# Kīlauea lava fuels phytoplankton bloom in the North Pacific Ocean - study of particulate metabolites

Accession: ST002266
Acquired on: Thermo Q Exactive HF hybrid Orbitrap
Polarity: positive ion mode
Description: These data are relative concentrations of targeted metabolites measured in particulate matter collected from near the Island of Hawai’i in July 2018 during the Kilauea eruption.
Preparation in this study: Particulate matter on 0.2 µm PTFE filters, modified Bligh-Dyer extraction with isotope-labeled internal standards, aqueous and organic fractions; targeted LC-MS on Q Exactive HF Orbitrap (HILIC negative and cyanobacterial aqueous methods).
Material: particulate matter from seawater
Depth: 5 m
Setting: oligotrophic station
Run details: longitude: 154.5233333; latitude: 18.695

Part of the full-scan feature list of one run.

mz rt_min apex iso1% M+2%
331.198 1.32 3.4e4 - -
152.057 1.33 6.1e5 - -
194.129 1.33 5.9e5 11 -
94.546 1.33 2.9e5 - -
178.123 1.33 2.3e5 - -
268.104 1.33 1.7e5 - -
223.108 1.33 1.2e5 - -
270.155 1.33 7.5e4 - -
183.988 1.33 6.3e4 - -
290.086 1.33 4.8e4 - -
129.053 1.33 3.9e4 - -
193.924 1.33 3.8e4 - -
275.110 1.33 3.6e5 - -
253.128 1.33 9.1e4 - -
101.004 1.33 6.6e4 - -
310.140 1.33 5.7e4 - -
298.186 1.33 5.3e4 - -
110.522 1.34 1.3e5 - -
321.152 1.34 1.1e5 - -
99.014 1.34 6.4e4 - -
120.081 1.34 4.5e4 - -
274.176 1.34 4.0e4 - -
316.197 1.35 5.7e4 - -
283.129 1.35 4.9e4 - -
201.147 1.35 4.4e4 - -
173.959 1.35 4.0e4 - -
142.086 1.35 3.4e4 - -
116.017 1.35 5.6e4 - -
818.383 1.35 3.8e4 - -
232.154 1.36 1.1e5 - -
181.122 1.36 3.6e4 - -
150.085 1.36 5.7e4 - -
292.152 1.36 5.3e4 - -
178.086 1.37 3.2e5 - -
127.050 1.37 1.7e5 - -
265.080 1.37 7.1e4 - -
255.987 1.37 3.3e4 - -
367.234 1.37 5.0e4 - -
174.977 1.38 4.3e4 - -
142.010 1.38 3.9e4 - -
125.071 1.38 3.7e4 - -
200.991 1.38 5.9e4 - -
239.917 1.38 3.6e4 - -
141.984 1.39 8.9e4 - -
237.123 1.39 7.4e4 - -
208.133 1.39 6.4e4 - -
217.954 1.39 4.7e4 - -
117.955 1.39 4.2e4 - -
248.807 1.39 3.4e4 - -
105.070 1.39 4.6e4 - -
133.927 1.39 3.8e4 - -
225.110 1.39 3.3e4 - -
97.008 1.40 3.3e4 - -
94.546 1.41 3.7e5 - -
191.956 1.41 6.2e4 - -
226.039 1.41 4.4e4 - -
245.915 1.41 3.5e4 - -
193.065 1.41 3.3e4 - -
311.124 1.42 9.6e4 - -
180.575 1.42 7.4e4 - -
173.959 1.42 3.7e4 - -
178.072 1.42 8.7e4 - -
160.023 1.42 5.9e4 - -
210.061 1.42 5.2e4 - -
239.175 1.42 5.1e4 - -
223.063 1.42 3.7e4 - -
117.102 1.43 1.2e5 - -
129.055 1.43 4.3e4 - -
311.208 1.43 1.9e5 - -
122.060 1.43 1.5e5 - -
99.014 1.43 7.0e4 - -
186.185 1.43 4.0e4 - -
861.069 1.43 4.0e4 - -
103.032 1.43 3.7e4 - -
110.522 1.44 1.8e5 - -
180.575 1.44 8.5e4 - -
264.047 1.44 3.4e4 - -
331.916 1.44 3.4e4 - -
216.095 1.45 1.1e5 - -
200.991 1.45 5.4e4 - -
316.053 1.45 3.6e4 - -
331.073 1.45 3.4e4 - -
126.005 1.46 5.3e4 - -
142.010 1.46 3.3e4 - -
247.167 1.46 2.5e5 18 -
309.192 1.46 6.9e4 - -
159.936 1.46 3.4e4 - -
246.037 1.47 1.8e5 - -
157.086 1.47 6.8e4 - -
173.959 1.47 4.9e4 - -
135.965 1.47 4.2e4 - -
230.059 1.47 8.8e4 - -
183.988 1.47 6.6e4 - -
100.033 1.47 4.2e4 - -
159.560 1.47 3.9e4 - -
152.947 1.47 3.7e4 - -
233.959 1.47 3.6e4 - -
181.084 1.47 3.2e4 - -
226.144 1.48 8.0e4 - -
142.086 1.48 5.8e4 - -
215.897 1.48 3.6e4 - -
189.959 1.48 1.9e5 - -
229.155 1.49 1.4e5 - -
137.027 1.49 7.0e4 - -
403.121 1.49 5.4e4 - -
241.118 1.49 4.7e4 - -
186.028 1.49 3.9e4 - -
293.855 1.49 3.8e4 - -
260.151 1.49 3.7e4 - -
101.028 1.49 3.5e4 - -
276.913 1.49 4.3e4 - -
113.096 1.49 3.6e4 - -
128.107 1.49 3.4e4 - -
296.971 1.49 3.3e4 - -
110.060 1.50 4.7e4 - -
231.120 1.50 4.6e4 - -
111.522 1.50 4.9e4 - -
136.022 1.50 3.9e4 - -
232.120 1.50 3.5e4 - -
293.999 1.50 3.3e4 - -
110.522 1.51 1.6e5 - -
141.983 1.51 8.4e4 - -
99.014 1.51 8.4e4 - -
109.065 1.51 6.5e4 - -
127.039 1.52 4.5e4 - -
105.070 1.52 3.7e4 - -
189.060 1.52 3.5e4 - -
181.127 1.52 5.3e5 9 -
253.118 1.52 1.5e5 - -
164.101 1.52 9.0e4 - -
138.088 1.52 5.0e4 - -
111.522 1.52 4.8e4 - -
180.121 1.52 4.3e4 - -
201.110 1.52 4.0e4 - -
199.058 1.53 8.9e4 - -
248.131 1.53 4.7e4 - -
113.036 1.53 3.5e4 - -
169.127 1.53 5.0e4 - -
167.069 1.53 3.5e4 - -
235.169 1.53 3.3e4 - -
166.086 1.54 4.8e4 - -
173.958 1.54 3.7e4 - -
120.081 1.55 6.2e4 - -
343.713 1.55 4.4e4 - -
223.108 1.55 2.2e5 - -
196.083 1.55 2.0e5 - -
233.959 1.55 3.2e4 - -
171.099 1.56 6.2e5 7 -
160.023 1.56 5.8e4 - -
173.959 1.56 3.6e4 - -
176.927 1.56 3.5e4 - -
94.547 1.56 2.7e5 - -
110.522 1.56 1.6e5 - -
200.991 1.56 6.2e4 - -
149.117 1.56 4.8e4 - -
149.956 1.56 3.9e4 - -
167.982 1.56 3.8e4 - -
280.129 1.57 8.0e4 - -
186.027 1.57 3.4e4 - -
172.996 1.58 4.8e4 - -
294.179 1.58 4.8e4 - -
292.785 1.59 3.4e4 - -
122.060 1.59 1.4e5 - -
239.966 1.59 3.3e4 - -
225.110 1.60 3.9e4 - -
161.969 1.60 3.6e4 - -
163.042 1.61 1.1e5 - -
200.991 1.61 5.4e4 - -
208.119 1.61 4.2e4 - -
167.107 1.61 7.6e4 - -
180.575 1.61 6.8e4 - -
128.951 1.62 5.2e5 - -
231.170 1.62 2.0e5 - -
111.522 1.62 6.0e4 - -
176.972 1.63 6.0e5 - -
328.233 1.63 4.9e5 15 -
194.067 1.63 9.8e4 - -
321.131 1.63 7.3e4 - -
298.111 1.63 3.9e4 - -
185.117 1.63 3.9e4 - -
113.036 1.63 3.4e4 - -
108.518 1.63 3.9e4 - -
172.996 1.63 3.7e4 - -
111.092 1.63 3.5e4 - -
177.946 1.63 3.2e4 - -
94.546 1.64 2.7e5 - -
180.574 1.65 6.9e4 - -
173.958 1.65 3.6e4 - -
101.096 1.65 3.6e4 - -
127.039 1.65 3.3e4 - -
360.223 1.66 7.5e4 - -
114.967 1.66 5.7e4 - -
237.123 1.66 1.7e5 - -
294.145 1.66 8.5e4 - -
360.213 1.66 5.0e4 - -
365.178 1.66 3.8e4 - -
281.150 1.66 3.5e4 - -
120.081 1.66 3.3e4 - -
403.153 1.67 6.0e4 - -
342.212 1.67 4.4e4 - -
